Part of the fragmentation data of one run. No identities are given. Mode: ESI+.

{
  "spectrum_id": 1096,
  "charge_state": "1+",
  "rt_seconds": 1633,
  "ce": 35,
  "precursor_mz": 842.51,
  "peakList": [[272.31,13.4],[436.10,31.5],[513.36,45.0],[535.42,11.2],[553.38,14.9],[571.34,12.3],[772.24,52.4],[773.28,39.3],[798.60,48.5],[805.57,14.5],[806.53,22.5],[823.73,61.6],[824.60,100.0],[825.49,22.4]]
}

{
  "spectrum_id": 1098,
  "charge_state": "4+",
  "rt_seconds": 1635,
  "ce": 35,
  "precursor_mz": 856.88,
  "peakList": [[513.44,9.8],[783.41,5.7],[787.84,100.0],[805.44,5.2],[874.60,18.2],[879.18,7.8],[897.79,4.1],[898.40,7.2],[927.23,17.8],[950.92,13.3],[974.78,6.1],[1049.82,8.8],[1050.44,4.5],[1055.28,4.0]]
}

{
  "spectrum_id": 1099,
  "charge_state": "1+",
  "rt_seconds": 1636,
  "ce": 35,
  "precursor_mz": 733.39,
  "peakList": [[226.18,9.6],[244.13,49.1],[245.05,29.1],[262.08,46.5],[342.25,10.4],[357.27,16.7],[359.26,17.4],[377.26,100.0],[462.37,14.6],[472.34,16.5],[490.16,30.7],[698.52,8.0],[715.68,24.2],[716.50,62.4]]
}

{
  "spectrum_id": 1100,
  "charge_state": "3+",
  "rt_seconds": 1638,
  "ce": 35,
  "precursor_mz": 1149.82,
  "peakList": [[513.41,15.5],[805.73,4.2],[1056.46,8.0],[1057.16,17.1],[1123.43,100.0],[1132.23,4.3],[1320.65,9.3],[1321.52,29.3],[1328.56,12.1],[1400.19,4.5],[1467.69,25.2],[1468.60,7.1]]
}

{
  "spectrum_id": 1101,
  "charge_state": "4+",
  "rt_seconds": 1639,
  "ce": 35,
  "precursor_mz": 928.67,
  "peakList": [[513.41,22.6],[826.07,13.4],[874.02,10.9],[874.82,24.4],[875.92,11.9],[885.79,13.4],[895.62,19.7],[911.62,11.2],[1050.00,100.0],[1055.02,10.4],[1088.03,17.5],[1088.69,20.6],[1142.52,24.8],[1143.26,11.6]]
}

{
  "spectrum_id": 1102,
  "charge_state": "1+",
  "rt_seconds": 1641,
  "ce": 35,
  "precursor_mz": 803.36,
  "peakList": [[367.35,19.5],[373.23,18.3],[391.18,68.3],[395.07,24.3],[403.40,11.5],[412.22,23.2],[464.19,16.8],[513.30,16.7],[545.33,34.4],[555.29,74.6],[573.29,100.0],[767.31,13.3],[784.68,23.4],[785.48,40.3]]
}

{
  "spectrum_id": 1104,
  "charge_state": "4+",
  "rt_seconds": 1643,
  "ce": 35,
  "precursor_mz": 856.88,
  "peakList": [[513.48,9.6],[783.42,4.8],[787.83,100.0],[805.43,5.3],[874.58,14.5],[879.20,5.5],[898.20,13.6],[927.27,19.7],[950.96,13.8],[974.62,8.3],[1049.63,5.5],[1050.25,9.9],[1055.27,4.4]]
}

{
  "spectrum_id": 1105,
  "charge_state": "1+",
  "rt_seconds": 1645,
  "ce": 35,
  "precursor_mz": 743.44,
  "peakList": [[255.25,21.9],[272.21,12.2],[320.20,14.5],[337.09,12.4],[385.30,7.2],[436.20,16.7],[454.25,9.3],[472.38,7.1],[681.54,6.9],[699.56,47.4],[707.69,5.6],[713.57,11.2],[725.52,100.0],[726.52,16.6]]
}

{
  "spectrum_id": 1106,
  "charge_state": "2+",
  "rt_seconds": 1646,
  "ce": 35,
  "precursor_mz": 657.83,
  "peakList": [[232.28,27.3],[416.27,49.3],[557.22,29.5],[566.01,30.3],[602.48,59.1],[638.84,60.9],[639.63,100.0],[640.49,53.6],[647.99,31.4],[758.64,90.6],[887.60,38.7],[1002.70,89.1],[1083.65,51.4],[1101.80,54.1]]
}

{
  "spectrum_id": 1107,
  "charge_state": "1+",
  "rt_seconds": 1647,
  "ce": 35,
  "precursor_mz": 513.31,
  "peakList": [[175.08,26.3],[255.08,17.3],[268.19,28.5],[272.21,13.4],[298.22,10.5],[311.21,27.2],[339.26,34.4],[356.19,14.6],[453.40,29.1],[470.33,26.4],[479.48,14.6],[494.71,12.3],[495.41,56.9],[496.37,100.0]]
}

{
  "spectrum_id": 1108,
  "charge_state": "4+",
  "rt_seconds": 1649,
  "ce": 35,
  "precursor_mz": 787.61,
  "peakList": [[513.48,63.9],[514.47,14.0],[769.52,20.4],[770.38,14.4],[868.92,15.7],[874.39,100.0],[875.15,32.6],[879.22,52.0],[927.24,23.7],[950.86,18.2],[974.93,21.0],[1054.53,26.4],[1055.25,31.4],[1205.01,18.6]]
}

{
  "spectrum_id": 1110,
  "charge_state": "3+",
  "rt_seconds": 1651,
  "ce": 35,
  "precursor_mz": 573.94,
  "peakList": [[210.04,21.4],[461.89,24.1],[473.38,54.4],[537.32,39.1],[541.40,25.4],[556.25,23.5],[601.89,25.5],[647.41,32.6],[670.47,22.2],[723.08,29.9],[775.52,39.5],[787.55,100.0],[798.45,30.6],[922.54,35.2]]
}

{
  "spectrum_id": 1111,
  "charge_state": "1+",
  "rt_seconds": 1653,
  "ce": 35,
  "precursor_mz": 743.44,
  "peakList": [[255.24,26.4],[272.25,13.2],[320.14,18.5],[337.23,13.2],[368.39,6.8],[436.29,15.3],[454.24,11.7],[664.42,9.3],[699.56,58.1],[707.58,7.2],[713.58,9.9],[724.93,24.7],[725.62,100.0],[726.63,16.0]]
}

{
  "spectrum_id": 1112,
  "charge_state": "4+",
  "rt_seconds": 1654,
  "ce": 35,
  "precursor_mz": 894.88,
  "peakList": [[513.40,12.4],[805.39,7.2],[821.29,8.8],[825.81,100.0],[875.47,5.2],[876.30,5.6],[925.28,51.7],[930.09,6.2],[948.77,11.5],[977.48,5.6],[978.17,15.4],[1001.93,10.8],[1100.64,13.8],[1130.81,7.9]]
}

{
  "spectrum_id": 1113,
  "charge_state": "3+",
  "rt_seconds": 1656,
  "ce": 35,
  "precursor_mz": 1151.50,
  "peakList": [[513.45,53.8],[1049.82,72.4],[1058.59,13.1],[1059.46,10.5],[1124.22,37.9],[1124.83,25.8],[1311.06,100.0],[1317.74,14.8],[1318.37,19.0],[1324.75,10.4],[1346.45,13.1],[1390.11,19.8],[1470.62,43.4],[1471.25,55.6]]
}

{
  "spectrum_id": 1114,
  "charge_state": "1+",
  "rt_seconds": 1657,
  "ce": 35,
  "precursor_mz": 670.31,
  "peakList": [[255.21,10.9],[272.15,30.2],[469.45,13.6],[497.44,27.8],[513.40,35.7],[524.37,10.8],[541.43,100.0],[625.34,12.8],[626.46,17.4],[642.56,68.7],[651.48,12.7],[652.38,50.0],[653.44,51.7],[660.64,30.4]]
}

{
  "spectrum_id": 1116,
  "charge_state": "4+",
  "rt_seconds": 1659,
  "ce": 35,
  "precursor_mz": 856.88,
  "peakList": [[513.41,11.4],[783.16,6.1],[787.66,100.0],[788.71,4.1],[805.40,5.4],[874.54,17.6],[879.04,7.1],[898.15,10.9],[927.11,13.5],[950.77,11.8],[974.60,5.3],[1049.99,10.8]]
}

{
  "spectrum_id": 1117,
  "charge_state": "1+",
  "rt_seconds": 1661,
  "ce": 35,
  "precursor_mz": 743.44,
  "peakList": [[255.13,26.5],[272.22,14.3],[320.24,17.0],[337.28,16.7],[436.14,17.1],[454.53,6.6],[472.39,10.4],[698.92,6.3],[699.57,53.5],[707.61,7.0],[713.65,11.6],[724.98,22.4],[725.63,100.0],[726.61,16.7]]
}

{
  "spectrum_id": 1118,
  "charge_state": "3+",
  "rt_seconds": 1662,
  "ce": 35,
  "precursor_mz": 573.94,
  "peakList": [[210.13,55.0],[461.86,34.9],[473.35,75.9],[537.34,45.0],[541.44,26.7],[555.20,56.6],[556.09,80.7],[562.34,36.7],[601.81,28.6],[647.55,25.5],[775.48,46.1],[787.49,100.0],[798.55,31.5],[922.47,34.8]]
}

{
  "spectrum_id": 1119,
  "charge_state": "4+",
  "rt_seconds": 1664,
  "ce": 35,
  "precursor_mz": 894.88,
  "peakList": [[513.45,14.2],[805.41,6.2],[821.32,9.5],[825.67,100.0],[861.21,6.0],[877.34,6.8],[925.09,46.7],[929.95,8.1],[948.83,11.1],[977.79,19.6],[1001.54,14.3],[1025.21,7.5],[1100.60,11.7],[1130.84,11.0]]
}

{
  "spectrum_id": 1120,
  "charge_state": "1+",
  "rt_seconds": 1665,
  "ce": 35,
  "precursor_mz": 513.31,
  "peakList": [[175.11,28.6],[255.10,18.9],[268.17,38.4],[272.11,12.8],[311.18,28.6],[338.65,15.9],[339.38,30.8],[453.35,23.5],[470.38,22.7],[479.38,16.0],[494.29,12.2],[495.22,86.6],[496.35,100.0],[503.59,17.9]]
}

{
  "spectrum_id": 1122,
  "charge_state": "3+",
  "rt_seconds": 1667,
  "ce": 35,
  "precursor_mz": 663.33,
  "peakList": [[304.24,38.5],[460.05,23.4],[547.45,52.7],[580.90,30.8],[584.39,23.6],[606.99,85.2],[626.37,39.7],[703.07,33.6],[732.54,47.9],[752.49,39.6],[788.25,91.1],[843.05,33.3],[845.53,100.0],[846.23,96.6]]
}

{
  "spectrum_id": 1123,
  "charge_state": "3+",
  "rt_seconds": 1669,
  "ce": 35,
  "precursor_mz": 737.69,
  "peakList": [[316.07,29.0],[506.88,48.6],[529.10,49.5],[660.39,100.0],[705.43,31.9],[719.45,62.5],[720.28,32.4],[723.04,43.4],[725.83,35.1],[767.41,35.1],[776.49,42.6],[1012.57,35.5],[1033.18,41.6],[1199.59,33.6]]
}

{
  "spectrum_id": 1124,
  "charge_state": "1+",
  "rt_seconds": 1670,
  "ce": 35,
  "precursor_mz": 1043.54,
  "peakList": [[552.25,6.0],[570.50,21.7],[652.40,8.3],[682.91,6.9],[683.59,23.4],[713.66,6.1],[794.41,6.1],[829.60,10.1],[930.63,7.0],[981.69,10.6],[999.70,81.8],[1001.61,8.2],[1025.74,100.0],[1026.67,37.5]]
}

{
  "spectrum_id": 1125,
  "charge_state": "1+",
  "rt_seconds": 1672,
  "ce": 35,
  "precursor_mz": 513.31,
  "peakList": [[175.19,25.3],[255.13,15.1],[268.23,41.5],[272.28,17.8],[311.24,27.6],[339.22,31.0],[453.37,30.3],[470.44,22.7],[479.32,17.0],[494.52,27.4],[495.32,100.0],[496.32,97.9],[503.40,60.6],[504.20,19.2]]
}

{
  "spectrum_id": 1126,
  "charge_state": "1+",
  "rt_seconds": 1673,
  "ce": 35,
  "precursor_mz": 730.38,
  "peakList": [[652.44,4.0],[695.44,4.1],[712.51,87.9],[713.52,100.0]]
}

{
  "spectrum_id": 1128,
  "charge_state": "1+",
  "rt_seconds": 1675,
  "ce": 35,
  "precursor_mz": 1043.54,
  "peakList": [[552.26,16.0],[570.33,25.0],[584.54,10.9],[585.55,9.9],[652.42,9.9],[683.46,32.2],[713.57,12.6],[829.69,12.7],[999.61,90.6],[1001.67,12.8],[1021.39,10.7],[1025.03,28.9],[1025.70,100.0],[1026.67,44.9]]
}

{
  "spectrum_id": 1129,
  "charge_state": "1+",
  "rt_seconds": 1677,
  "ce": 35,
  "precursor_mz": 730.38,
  "peakList": [[712.50,89.6],[713.48,100.0]]
}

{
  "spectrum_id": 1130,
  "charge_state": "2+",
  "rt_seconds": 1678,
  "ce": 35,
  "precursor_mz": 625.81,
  "peakList": [[432.43,8.7],[488.22,10.1],[516.25,35.5],[531.47,17.1],[605.19,10.5],[607.18,31.1],[608.16,19.4],[616.38,10.4],[678.57,19.0],[735.52,100.0],[819.55,9.9],[834.58,28.9],[918.44,11.3],[963.71,19.7]]
}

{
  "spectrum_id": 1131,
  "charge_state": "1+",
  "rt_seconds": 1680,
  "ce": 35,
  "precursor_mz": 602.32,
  "peakList": [[232.13,6.4],[511.18,7.1],[583.80,18.3],[584.45,100.0],[585.38,80.5],[592.61,6.5]]
}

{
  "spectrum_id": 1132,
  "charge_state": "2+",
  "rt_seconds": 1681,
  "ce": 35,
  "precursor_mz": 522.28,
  "peakList": [[232.15,23.0],[263.04,32.4],[425.25,23.3],[465.82,25.6],[503.46,31.0],[504.23,72.2],[505.10,31.9],[513.35,67.7],[553.30,42.4],[666.45,64.2],[730.51,36.9],[779.59,100.0],[780.56,31.1],[812.40,28.9]]
}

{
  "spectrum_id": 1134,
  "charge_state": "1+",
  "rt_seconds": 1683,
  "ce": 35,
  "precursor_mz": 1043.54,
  "peakList": [[353.32,10.4],[570.37,19.4],[665.54,10.6],[683.48,24.1],[713.49,12.4],[829.84,11.2],[912.36,8.6],[930.82,11.4],[932.52,10.5],[999.58,76.8],[1006.71,8.0],[1024.96,33.2],[1025.76,100.0],[1026.68,34.9]]
}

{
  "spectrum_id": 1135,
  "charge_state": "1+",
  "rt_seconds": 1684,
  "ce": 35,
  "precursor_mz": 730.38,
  "peakList": [[695.47,5.0],[712.48,87.6],[713.48,100.0]]
}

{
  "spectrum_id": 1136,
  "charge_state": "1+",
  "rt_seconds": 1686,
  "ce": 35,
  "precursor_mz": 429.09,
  "peakList": [[319.04,6.1],[341.10,100.0],[358.60,12.7],[410.24,8.4],[411.16,10.2]]
}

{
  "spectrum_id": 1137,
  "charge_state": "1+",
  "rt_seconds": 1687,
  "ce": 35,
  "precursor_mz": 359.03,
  "peakList": [[175.19,4.8],[268.19,8.1],[269.05,14.3],[270.07,17.3],[271.07,8.9],[287.99,5.2],[312.97,5.2],[315.13,5.1],[327.15,8.3],[331.25,4.7],[340.60,50.6],[341.21,100.0],[342.22,12.4],[359.02,5.2]]
}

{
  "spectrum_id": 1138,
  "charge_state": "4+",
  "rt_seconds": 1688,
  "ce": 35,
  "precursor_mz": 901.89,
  "peakList": [[513.51,10.4],[832.80,100.0],[883.64,11.0],[884.73,11.3],[925.37,7.9],[934.26,16.5],[934.94,10.5],[939.13,7.3],[958.36,8.1],[978.13,8.3],[987.54,8.6],[1001.71,8.8],[1109.75,8.8],[1110.37,8.3]]
}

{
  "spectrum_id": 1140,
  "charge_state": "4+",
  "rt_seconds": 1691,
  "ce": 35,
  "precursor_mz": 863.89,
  "peakList": [[513.43,9.7],[790.41,7.1],[794.14,6.6],[794.86,100.0],[883.86,15.1],[888.63,7.2],[898.18,5.1],[907.77,5.6],[927.43,5.6],[936.60,13.4],[950.68,4.3],[974.55,4.8],[1059.10,6.8],[1059.78,7.7]]
}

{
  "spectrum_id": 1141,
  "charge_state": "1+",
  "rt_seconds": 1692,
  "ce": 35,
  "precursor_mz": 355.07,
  "peakList": [[267.06,100.0],[284.98,16.3],[337.11,7.2],[339.18,4.4]]
}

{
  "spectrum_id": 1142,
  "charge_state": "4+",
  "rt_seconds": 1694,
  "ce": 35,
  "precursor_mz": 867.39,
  "peakList": [[513.43,10.9],[795.33,5.4],[798.54,18.9],[799.45,100.0],[800.75,4.8],[889.23,5.6],[890.18,11.4],[904.52,6.4],[933.41,9.2],[942.75,5.3],[957.11,12.2],[980.98,6.8],[1064.39,7.4],[1065.44,8.3]]
}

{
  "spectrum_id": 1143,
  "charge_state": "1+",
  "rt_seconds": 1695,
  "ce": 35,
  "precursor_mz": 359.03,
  "peakList": [[268.05,6.0],[269.20,11.6],[270.08,13.9],[271.07,8.3],[313.17,4.8],[315.12,4.3],[322.92,4.7],[327.10,9.2],[341.01,100.0],[342.15,6.7]]
}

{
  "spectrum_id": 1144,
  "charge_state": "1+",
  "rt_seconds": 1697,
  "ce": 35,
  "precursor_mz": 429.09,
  "peakList": [[318.98,4.9],[341.06,100.0],[358.24,4.3],[358.90,7.2],[410.23,8.6],[411.13,9.1]]
}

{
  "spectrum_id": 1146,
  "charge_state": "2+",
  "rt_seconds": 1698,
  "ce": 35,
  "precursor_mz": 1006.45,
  "peakList": [[521.36,6.4],[758.02,4.4],[799.53,6.0],[876.45,4.2],[927.57,4.2],[976.19,12.7],[985.19,100.0],[989.08,7.4],[1185.65,4.5],[1314.75,4.8],[1474.77,4.0],[1514.85,18.4]]
}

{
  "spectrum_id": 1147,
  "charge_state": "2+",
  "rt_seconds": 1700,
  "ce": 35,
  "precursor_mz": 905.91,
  "peakList": [[631.44,65.7],[688.48,11.3],[706.50,19.1],[775.52,22.7],[793.57,56.5],[835.58,8.8],[879.18,7.2],[887.54,76.7],[888.25,100.0],[1000.55,31.6],[1018.54,15.0],[1087.58,7.3],[1144.57,38.1],[1162.66,29.6]]
}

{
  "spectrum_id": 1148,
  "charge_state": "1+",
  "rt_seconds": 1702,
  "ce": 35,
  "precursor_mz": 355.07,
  "peakList": [[266.96,100.0],[284.87,16.1],[337.13,5.8],[339.19,4.0]]
}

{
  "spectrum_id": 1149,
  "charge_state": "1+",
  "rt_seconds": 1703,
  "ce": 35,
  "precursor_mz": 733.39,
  "peakList": [[226.09,12.6],[244.15,55.3],[245.23,30.3],[262.10,56.6],[342.20,10.9],[357.38,18.9],[359.08,33.4],[377.12,100.0],[462.29,13.3],[472.57,11.0],[490.22,47.0],[714.56,35.3],[715.50,72.0],[716.55,85.8]]
}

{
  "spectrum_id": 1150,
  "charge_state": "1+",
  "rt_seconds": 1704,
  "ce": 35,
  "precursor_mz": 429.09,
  "peakList": [[318.92,4.7],[341.05,100.0],[358.43,8.4],[410.16,6.3],[411.11,9.8]]
}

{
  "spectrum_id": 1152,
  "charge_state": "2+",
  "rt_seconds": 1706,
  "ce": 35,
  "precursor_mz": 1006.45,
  "peakList": [[521.39,7.2],[757.94,4.7],[799.49,5.2],[876.53,5.5],[927.63,4.7],[976.09,11.9],[985.12,100.0],[985.73,5.6],[989.06,6.4],[1314.70,4.6],[1474.74,4.2],[1514.81,17.2]]
}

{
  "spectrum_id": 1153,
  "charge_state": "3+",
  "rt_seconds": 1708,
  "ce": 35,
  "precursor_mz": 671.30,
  "peakList": [[584.60,12.4],[590.51,100.0],[622.77,11.0],[628.54,47.5],[636.37,5.5],[651.28,45.0],[653.32,8.5],[654.24,9.8],[657.25,20.6],[658.16,5.1],[659.74,27.4],[757.99,17.2],[876.45,9.7],[885.24,57.5]]
}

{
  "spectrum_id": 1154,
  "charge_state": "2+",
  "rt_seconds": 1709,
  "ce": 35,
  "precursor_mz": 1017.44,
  "peakList": [[477.30,7.3],[521.37,12.1],[978.89,7.9],[987.39,12.8],[988.23,8.7],[991.85,4.5],[996.37,100.0],[997.20,29.0],[1000.56,30.0],[1496.82,9.5],[1497.83,5.2],[1514.91,5.3]]
}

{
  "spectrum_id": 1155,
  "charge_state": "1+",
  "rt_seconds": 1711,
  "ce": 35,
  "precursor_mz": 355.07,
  "peakList": [[267.03,100.0],[284.98,18.1],[337.13,5.2]]
}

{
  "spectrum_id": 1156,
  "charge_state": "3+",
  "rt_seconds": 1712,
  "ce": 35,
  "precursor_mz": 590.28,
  "peakList": [[464.28,9.8],[476.06,10.6],[519.93,18.3],[521.40,24.1],[528.85,21.3],[570.19,23.2],[572.16,48.2],[573.19,13.0],[576.17,61.9],[578.91,13.7],[636.45,21.9],[714.64,11.0],[758.26,100.0],[799.45,33.5]]
}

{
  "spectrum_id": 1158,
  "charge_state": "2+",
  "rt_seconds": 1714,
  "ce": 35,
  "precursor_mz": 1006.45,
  "peakList": [[521.33,6.0],[758.20,4.3],[876.75,5.9],[976.04,6.2],[976.70,6.6],[985.35,100.0],[988.99,4.2],[1514.84,10.9],[1515.89,5.5]]
}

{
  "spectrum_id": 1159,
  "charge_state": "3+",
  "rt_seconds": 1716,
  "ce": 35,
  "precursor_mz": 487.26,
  "peakList": [[278.82,49.8],[357.34,27.7],[390.31,49.9],[397.36,24.2],[414.98,44.7],[457.41,29.7],[471.47,43.1],[519.38,100.0],[584.42,48.1],[632.48,28.5],[673.91,25.8],[713.50,23.7],[747.49,59.2],[828.52,25.0]]
}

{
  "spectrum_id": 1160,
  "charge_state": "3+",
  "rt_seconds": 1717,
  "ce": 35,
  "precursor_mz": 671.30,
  "peakList": [[272.29,34.1],[513.44,41.9],[541.38,74.0],[590.37,59.6],[628.43,40.4],[642.39,41.9],[643.45,25.9],[651.26,56.6],[652.65,100.0],[653.53,74.9],[654.46,27.1],[657.07,29.0],[661.44,28.1],[885.23,28.6]]
}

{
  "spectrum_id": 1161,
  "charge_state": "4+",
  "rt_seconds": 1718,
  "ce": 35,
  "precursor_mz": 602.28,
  "peakList": [[511.20,6.4],[547.63,14.6],[566.26,4.8],[581.98,6.4],[584.37,100.0],[585.46,50.9],[587.03,77.1],[590.92,9.3],[592.90,7.7],[593.54,5.1],[643.80,5.9],[693.01,16.3],[729.73,32.7],[735.71,27.3]]
}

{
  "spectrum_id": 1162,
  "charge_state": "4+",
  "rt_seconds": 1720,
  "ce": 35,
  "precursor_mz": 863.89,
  "peakList": [[513.44,8.6],[794.86,100.0],[884.00,17.8],[888.58,5.7],[898.25,7.0],[907.42,5.5],[927.08,6.0],[936.81,8.5],[950.84,6.9],[960.35,7.4],[974.70,5.6],[983.94,5.6],[1059.11,8.3],[1059.74,5.4]]
}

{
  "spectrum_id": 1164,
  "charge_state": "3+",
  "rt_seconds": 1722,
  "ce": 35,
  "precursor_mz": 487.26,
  "peakList": [[278.80,46.5],[357.29,24.2],[390.29,48.7],[397.37,20.9],[414.86,49.2],[457.33,28.1],[471.47,40.3],[519.32,100.0],[584.37,51.1],[632.50,29.3],[673.98,30.0],[747.50,62.5],[828.49,24.9],[876.53,21.4]]
}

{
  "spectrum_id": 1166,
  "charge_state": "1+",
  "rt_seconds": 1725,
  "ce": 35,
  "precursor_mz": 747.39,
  "peakList": [[303.28,20.1],[390.25,69.3],[397.27,17.2],[412.35,18.1],[427.12,55.4],[445.27,23.5],[498.45,19.9],[519.40,26.1],[526.20,52.4],[583.34,17.2],[632.50,100.0],[711.27,20.9],[729.42,87.1],[730.42,61.0]]
}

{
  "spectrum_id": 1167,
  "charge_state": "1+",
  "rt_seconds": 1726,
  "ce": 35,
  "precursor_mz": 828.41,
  "peakList": [[414.33,12.3],[525.35,12.1],[584.43,18.7],[600.48,14.6],[640.53,15.9],[658.43,17.9],[693.41,9.8],[711.50,11.3],[713.45,18.5],[782.45,13.7],[792.57,37.1],[797.09,11.1],[800.68,9.5],[810.38,100.0]]
}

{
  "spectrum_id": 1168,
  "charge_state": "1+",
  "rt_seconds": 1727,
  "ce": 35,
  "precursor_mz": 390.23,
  "peakList": [[129.10,27.2],[147.06,11.6],[169.08,5.9],[186.08,47.6],[187.14,14.6],[204.09,100.0],[303.18,5.2],[337.17,19.7],[354.04,8.3],[355.15,6.4],[370.04,7.2],[371.37,9.0],[372.17,21.7],[373.18,9.7]]
}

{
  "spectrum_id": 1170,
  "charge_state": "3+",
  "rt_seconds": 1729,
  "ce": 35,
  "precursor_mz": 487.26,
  "peakList": [[278.76,43.6],[390.32,48.2],[397.38,24.0],[414.74,42.4],[457.35,29.3],[468.48,25.1],[469.35,25.1],[471.39,34.3],[519.36,100.0],[584.42,49.1],[632.43,29.8],[673.96,35.6],[713.48,25.7],[747.48,63.6]]
}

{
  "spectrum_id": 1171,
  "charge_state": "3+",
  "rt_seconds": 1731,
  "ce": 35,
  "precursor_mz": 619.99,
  "peakList": [[288.33,10.1],[552.88,52.9],[558.77,41.4],[601.12,12.5],[602.28,19.3],[608.37,24.1],[663.47,38.8],[737.10,28.0],[780.49,46.1],[781.22,11.6],[828.89,37.4],[837.51,100.0],[838.18,16.1],[899.86,10.5]]
}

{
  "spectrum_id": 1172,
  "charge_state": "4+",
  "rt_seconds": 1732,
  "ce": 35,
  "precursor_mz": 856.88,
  "peakList": [[513.42,13.4],[787.18,13.1],[787.87,100.0],[805.39,6.5],[874.18,7.2],[874.86,11.8],[879.27,7.8],[898.21,15.0],[926.85,10.3],[927.46,14.7],[950.89,18.1],[974.78,5.7],[1049.85,10.3],[1050.48,5.4]]
}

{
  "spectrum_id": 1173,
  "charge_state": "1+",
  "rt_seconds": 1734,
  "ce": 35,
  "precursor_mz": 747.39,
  "peakList": [[390.28,67.0],[427.26,37.0],[488.37,100.0],[489.07,60.8],[526.20,37.5],[602.82,84.0],[632.39,98.3],[660.57,28.4],[724.61,35.3],[728.39,30.4],[729.00,45.1],[729.62,64.4],[730.51,59.9],[737.69,41.4]]
}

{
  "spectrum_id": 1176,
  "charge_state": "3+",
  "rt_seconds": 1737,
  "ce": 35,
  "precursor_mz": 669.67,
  "peakList": [[488.06,7.6],[518.30,7.5],[602.14,5.1],[659.66,11.4],[710.01,17.4],[710.72,9.6],[736.95,6.8],[745.76,100.0],[795.04,21.9],[795.67,14.6],[868.83,13.1],[926.12,6.1],[926.76,4.8],[954.97,9.5]]
}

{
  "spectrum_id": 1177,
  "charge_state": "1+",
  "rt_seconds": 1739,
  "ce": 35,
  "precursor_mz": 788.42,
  "peakList": [[258.27,37.2],[298.24,25.8],[344.29,32.8],[357.30,25.9],[415.33,51.2],[428.20,26.2],[513.46,100.0],[514.47,52.2],[569.32,27.0],[753.48,24.2],[754.43,26.4],[769.76,92.2],[770.63,85.2],[771.47,85.2]]
}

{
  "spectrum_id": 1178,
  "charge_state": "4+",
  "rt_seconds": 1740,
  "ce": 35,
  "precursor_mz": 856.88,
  "peakList": [[513.38,10.3],[647.38,4.9],[783.30,8.8],[787.18,7.2],[787.80,100.0],[805.41,6.4],[838.62,5.1],[874.55,21.7],[878.98,8.4],[898.24,14.1],[927.11,16.1],[950.90,15.0],[974.67,10.8],[1050.17,16.5]]
}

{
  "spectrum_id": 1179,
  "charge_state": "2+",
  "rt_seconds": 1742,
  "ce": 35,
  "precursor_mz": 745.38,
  "peakList": [[465.95,10.0],[488.08,100.0],[602.16,65.1],[630.72,9.2],[660.05,13.4],[660.69,23.7],[700.64,19.5],[708.78,8.6],[714.44,14.7],[723.72,31.5],[726.67,66.1],[727.71,32.7],[736.55,18.2],[838.07,8.4]]
}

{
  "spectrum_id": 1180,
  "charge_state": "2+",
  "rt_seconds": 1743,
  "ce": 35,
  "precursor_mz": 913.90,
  "peakList": [[447.47,31.5],[701.80,21.9],[702.56,17.8],[722.58,20.0],[791.42,21.4],[809.43,100.0],[843.51,18.2],[887.28,49.6],[889.64,57.1],[895.34,34.4],[896.15,80.0],[896.78,27.6],[1000.65,56.8],[1380.60,29.0]]
}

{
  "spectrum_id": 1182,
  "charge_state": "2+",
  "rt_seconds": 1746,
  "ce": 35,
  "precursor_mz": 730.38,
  "peakList": [[414.26,26.4],[584.45,49.3],[632.46,36.7],[645.54,65.9],[674.24,36.3],[712.53,33.7],[713.40,73.3],[828.51,28.6],[876.53,100.0],[975.59,55.1],[1046.67,71.0],[1070.69,27.0],[1161.67,82.3],[1256.72,30.3]]
}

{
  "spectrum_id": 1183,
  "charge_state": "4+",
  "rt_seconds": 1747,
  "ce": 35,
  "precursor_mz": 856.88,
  "peakList": [[513.38,11.5],[787.81,100.0],[805.47,6.0],[874.45,13.2],[875.14,6.3],[878.96,6.7],[898.21,11.8],[927.10,14.9],[927.76,5.7],[950.89,16.3],[971.97,4.8],[974.53,8.7],[1050.06,14.8],[1054.87,7.1]]
}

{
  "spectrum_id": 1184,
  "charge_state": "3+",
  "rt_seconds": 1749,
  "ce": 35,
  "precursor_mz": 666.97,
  "peakList": [[468.35,12.3],[593.85,31.7],[599.86,11.6],[622.93,16.3],[647.67,17.5],[648.68,23.6],[649.37,24.0],[655.23,100.0],[658.06,14.3],[704.14,33.9],[747.64,80.3],[813.18,90.3],[863.68,68.6],[898.99,26.6]]
}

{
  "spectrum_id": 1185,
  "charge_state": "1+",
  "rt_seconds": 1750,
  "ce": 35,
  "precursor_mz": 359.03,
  "peakList": [[201.07,8.0],[228.98,16.4],[245.09,7.8],[268.03,5.6],[269.03,16.7],[270.02,23.9],[271.02,9.6],[287.17,5.9],[313.19,6.2],[327.14,9.7],[339.41,6.9],[340.36,28.0],[341.10,100.0],[342.24,7.9]]
}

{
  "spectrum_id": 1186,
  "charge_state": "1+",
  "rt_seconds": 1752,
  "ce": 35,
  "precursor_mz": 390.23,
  "peakList": [[129.05,24.2],[130.07,6.9],[147.04,11.2],[186.10,45.2],[187.13,12.3],[204.13,100.0],[337.28,19.7],[354.19,8.0],[355.29,7.0],[360.18,7.0],[370.01,20.1],[371.41,17.2],[372.15,45.5],[373.18,23.1]]
}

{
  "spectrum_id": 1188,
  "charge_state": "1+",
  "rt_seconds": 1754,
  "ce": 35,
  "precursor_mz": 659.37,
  "peakList": [[271.18,5.7],[366.28,6.6],[372.27,15.4],[401.34,100.0],[485.30,4.2],[499.53,5.0],[516.50,4.4],[597.43,13.5],[615.48,12.6],[623.58,4.3],[640.84,6.8],[641.55,25.8]]
}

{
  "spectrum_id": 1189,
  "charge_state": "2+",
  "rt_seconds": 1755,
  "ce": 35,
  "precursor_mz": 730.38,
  "peakList": [[414.28,31.0],[584.34,53.4],[632.48,48.8],[645.61,87.8],[674.07,38.8],[712.56,40.3],[713.41,64.4],[747.52,28.2],[828.58,30.2],[876.52,100.0],[975.56,67.0],[1046.68,64.8],[1161.65,69.8],[1256.81,36.2]]
}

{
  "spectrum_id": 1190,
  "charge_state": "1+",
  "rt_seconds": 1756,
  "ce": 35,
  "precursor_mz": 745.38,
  "peakList": [[244.15,30.7],[245.14,11.8],[246.18,13.4],[256.23,25.7],[262.20,15.4],[357.24,10.7],[377.18,33.8],[389.17,100.0],[474.32,10.6],[487.94,13.0],[490.24,11.1],[716.47,9.8],[726.73,9.0],[727.53,16.9]]
}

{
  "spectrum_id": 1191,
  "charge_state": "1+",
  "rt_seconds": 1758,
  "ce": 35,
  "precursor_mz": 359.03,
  "peakList": [[201.22,8.2],[228.98,13.0],[245.07,5.4],[268.27,5.3],[269.09,11.2],[270.00,19.1],[271.01,7.4],[327.03,5.9],[340.39,24.4],[341.09,100.0],[342.25,6.8]]
}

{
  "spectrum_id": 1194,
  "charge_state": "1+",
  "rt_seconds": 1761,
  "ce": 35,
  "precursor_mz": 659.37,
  "peakList": [[271.27,6.6],[366.37,6.0],[372.15,20.2],[401.36,100.0],[485.16,4.2],[499.41,4.3],[597.47,13.8],[615.53,12.1],[623.52,5.4],[640.58,4.8],[641.47,27.4],[649.74,4.9]]
}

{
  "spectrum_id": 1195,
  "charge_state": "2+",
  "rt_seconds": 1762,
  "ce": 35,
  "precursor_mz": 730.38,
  "peakList": [[414.36,29.9],[584.41,51.1],[632.51,42.1],[645.50,66.6],[673.95,24.2],[712.37,37.2],[713.33,70.0],[721.43,24.5],[876.56,100.0],[975.65,62.7],[1046.65,71.3],[1070.64,31.5],[1161.73,87.7],[1256.62,32.8]]
}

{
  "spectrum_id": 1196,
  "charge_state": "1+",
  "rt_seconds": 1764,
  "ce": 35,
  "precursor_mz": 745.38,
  "peakList": [[244.17,30.8],[246.29,12.1],[256.23,21.5],[262.25,11.1],[357.33,12.9],[377.10,33.9],[389.24,100.0],[474.35,9.9],[488.09,24.2],[602.22,13.6],[716.38,10.9],[726.66,16.9],[727.42,28.4],[728.34,10.3]]
}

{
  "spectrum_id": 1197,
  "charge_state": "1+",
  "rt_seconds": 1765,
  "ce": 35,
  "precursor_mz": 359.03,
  "peakList": [[201.16,12.8],[228.99,16.2],[245.27,6.6],[268.11,6.8],[269.09,18.1],[270.05,20.3],[270.99,8.9],[314.21,7.1],[315.19,6.2],[327.06,10.1],[340.48,49.1],[341.15,100.0],[342.11,8.1],[343.04,6.9]]
}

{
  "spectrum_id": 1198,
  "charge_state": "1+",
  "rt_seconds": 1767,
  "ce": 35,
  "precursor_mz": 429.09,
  "peakList": [[318.96,5.7],[341.06,100.0],[358.62,11.3],[410.32,6.4],[411.10,9.1]]
}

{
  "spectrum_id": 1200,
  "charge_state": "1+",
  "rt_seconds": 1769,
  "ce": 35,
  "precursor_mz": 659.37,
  "peakList": [[271.16,5.8],[344.07,4.3],[366.43,5.8],[372.08,14.6],[384.46,4.4],[401.33,100.0],[499.49,4.7],[597.50,15.1],[615.46,11.1],[623.54,4.4],[640.58,8.0],[641.54,32.0],[649.73,5.6]]
}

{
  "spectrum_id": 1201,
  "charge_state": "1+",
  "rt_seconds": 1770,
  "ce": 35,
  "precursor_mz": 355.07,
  "peakList": [[267.03,100.0],[285.00,16.7],[337.15,5.9]]
}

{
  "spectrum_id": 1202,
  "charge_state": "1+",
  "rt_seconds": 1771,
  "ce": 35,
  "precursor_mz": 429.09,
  "peakList": [[318.83,5.7],[341.05,100.0],[358.64,11.5],[410.26,8.4],[411.13,8.6]]
}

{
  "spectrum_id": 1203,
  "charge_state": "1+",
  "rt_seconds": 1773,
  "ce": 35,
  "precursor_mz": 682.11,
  "peakList": [[454.14,48.3],[470.55,11.9],[471.30,45.9],[525.34,24.7],[621.33,12.9],[637.67,13.6],[638.43,9.2],[645.25,12.9],[647.17,14.6],[648.16,13.0],[663.46,92.4],[664.26,100.0],[665.19,95.1],[672.55,12.4]]
}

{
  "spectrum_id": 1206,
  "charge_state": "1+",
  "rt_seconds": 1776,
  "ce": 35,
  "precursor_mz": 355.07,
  "peakList": [[266.98,100.0],[284.86,19.4],[337.21,5.2],[339.05,4.4]]
}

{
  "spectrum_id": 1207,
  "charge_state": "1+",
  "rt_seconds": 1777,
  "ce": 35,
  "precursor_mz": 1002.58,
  "peakList": [[683.47,8.9],[697.51,6.5],[764.56,18.5],[778.44,9.3],[782.57,31.2],[796.44,32.9],[800.52,36.0],[814.46,24.9],[877.51,38.2],[895.58,50.3],[913.63,100.0],[966.67,12.3],[983.83,14.0],[984.71,24.0]]
}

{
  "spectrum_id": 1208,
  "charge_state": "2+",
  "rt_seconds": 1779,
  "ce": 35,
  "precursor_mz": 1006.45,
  "peakList": [[521.43,8.3],[758.00,5.6],[799.52,7.4],[876.45,4.6],[885.06,4.7],[927.59,6.5],[976.04,12.8],[985.14,100.0],[985.92,8.1],[988.52,7.4],[989.29,8.7],[1185.64,6.0],[1314.71,4.7],[1514.86,21.4]]
}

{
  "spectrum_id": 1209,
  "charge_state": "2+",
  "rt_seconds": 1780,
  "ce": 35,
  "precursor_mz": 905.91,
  "peakList": [[631.49,20.2],[688.45,15.1],[705.39,13.9],[706.35,11.2],[774.39,10.2],[775.54,36.7],[792.41,40.8],[793.56,24.0],[887.77,100.0],[888.66,52.8],[1000.49,37.1],[1001.48,12.6],[1018.52,22.6],[1087.57,10.2]]
}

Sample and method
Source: Homo sapiens
Mass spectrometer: Thermo LTQ XL
Treatment: exercise on treadmill
Material: sweat
Fraction: gel slice K
Method: gel loaded with 2ug_Protein
Sample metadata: chromatography: Reversed phase; Easy-Spray PepMap 50µm x 150µm, 100Å, 2µm
Title: The in-gel proteomic characterization of exercise-induced sweat - (part III)
Accession: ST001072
